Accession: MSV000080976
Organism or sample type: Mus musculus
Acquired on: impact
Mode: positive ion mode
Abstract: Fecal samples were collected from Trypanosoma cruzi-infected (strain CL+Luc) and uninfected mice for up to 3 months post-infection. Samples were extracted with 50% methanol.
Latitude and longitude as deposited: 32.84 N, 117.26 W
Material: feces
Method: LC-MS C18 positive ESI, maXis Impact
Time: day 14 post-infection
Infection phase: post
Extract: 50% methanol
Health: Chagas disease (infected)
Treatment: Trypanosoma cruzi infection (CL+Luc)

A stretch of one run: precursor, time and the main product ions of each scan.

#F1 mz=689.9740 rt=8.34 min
m=103.043 h=34, m=115.079 h=23, m=117.096 h=100, m=175.138 h=55, m=186.128 h=26, m=233.177 h=42, m=313.200 h=26, m=375.200 h=25, m=389.253 h=23, m=491.282 h=35, m=549.325 h=34, m=663.457 h=25, m=663.959 h=22, m=665.411 h=22

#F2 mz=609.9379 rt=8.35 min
m=117.096 h=50, m=175.137 h=49, m=233.179 h=23, m=331.211 h=23, m=369.352 h=100, m=370.359 h=31, m=389.253 h=34, m=447.292 h=37, m=505.334 h=34, m=563.375 h=24, m=583.335 h=25, m=606.388 h=27, m=606.722 h=38, m=607.041 h=25

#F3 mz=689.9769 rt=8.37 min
m=115.081 h=52, m=117.096 h=68, m=133.091 h=45, m=157.108 h=55, m=175.140 h=100, m=233.176 h=57, m=331.215 h=46, m=389.252 h=64, m=433.241 h=81, m=491.284 h=62, m=549.324 h=78, m=607.369 h=57, m=665.411 h=65, m=686.464 h=71

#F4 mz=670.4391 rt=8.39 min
m=87.049 h=4, m=99.086 h=2, m=117.096 h=8, m=175.136 h=6, m=186.126 h=3, m=233.178 h=3, m=389.225 h=4, m=447.260 h=6, m=505.300 h=3, m=506.316 h=2, m=563.353 h=3, m=641.440 h=4, m=641.940 h=4, m=670.440 h=100

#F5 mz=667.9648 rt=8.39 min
m=117.060 h=35, m=117.096 h=100, m=175.137 h=53, m=233.178 h=28, m=313.203 h=34, m=389.220 h=35, m=447.248 h=32, m=505.325 h=29, m=621.395 h=28, m=664.452 h=34, m=664.758 h=28, m=665.094 h=51, m=665.431 h=66, m=665.759 h=50

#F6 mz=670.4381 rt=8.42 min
m=117.060 h=3, m=117.096 h=5, m=175.137 h=4, m=233.180 h=2, m=313.193 h=2, m=389.213 h=3, m=389.252 h=2, m=447.263 h=4, m=505.305 h=2, m=563.343 h=2, m=621.392 h=2, m=641.438 h=4, m=641.943 h=2, m=670.441 h=100

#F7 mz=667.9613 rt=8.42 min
m=117.058 h=37, m=117.095 h=47, m=175.138 h=38, m=233.178 h=26, m=389.245 h=22, m=447.288 h=28, m=621.381 h=27, m=641.435 h=26, m=641.938 h=23, m=664.449 h=23, m=664.765 h=94, m=665.101 h=100, m=665.432 h=96, m=665.768 h=27

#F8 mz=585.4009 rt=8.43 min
m=115.080 h=63, m=117.095 h=100, m=133.089 h=48, m=175.139 h=48, m=313.200 h=56, m=331.209 h=44, m=389.248 h=63, m=447.294 h=95, m=462.280 h=44, m=505.333 h=57, m=553.321 h=45, m=563.366 h=47, m=582.381 h=71, m=583.390 h=50

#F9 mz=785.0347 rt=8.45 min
m=87.050 h=24, m=115.081 h=38, m=117.096 h=86, m=157.108 h=49, m=157.127 h=25, m=175.137 h=100, m=233.179 h=51, m=389.256 h=31, m=391.196 h=31, m=447.293 h=39, m=565.323 h=32, m=681.416 h=32, m=739.445 h=39, m=781.522 h=41

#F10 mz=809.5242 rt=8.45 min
m=87.051 h=4, m=99.085 h=5, m=115.080 h=3, m=117.095 h=11, m=157.108 h=6, m=175.137 h=7, m=186.128 h=6, m=233.181 h=3, m=389.257 h=3, m=609.346 h=3, m=667.386 h=4, m=725.427 h=4, m=783.468 h=3, m=809.526 h=100

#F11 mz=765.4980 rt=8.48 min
m=103.044 h=3, m=117.096 h=7, m=157.107 h=4, m=175.136 h=8, m=186.126 h=4, m=233.180 h=3, m=313.201 h=3, m=389.252 h=3, m=405.210 h=3, m=447.298 h=4, m=579.333 h=4, m=695.417 h=3, m=753.459 h=4, m=765.499 h=100

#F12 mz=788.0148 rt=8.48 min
m=87.049 h=5, m=99.086 h=6, m=103.043 h=4, m=117.095 h=12, m=157.107 h=6, m=157.125 h=5, m=175.138 h=12, m=186.127 h=5, m=215.154 h=4, m=233.177 h=6, m=389.253 h=5, m=447.294 h=4, m=449.243 h=4, m=788.016 h=100
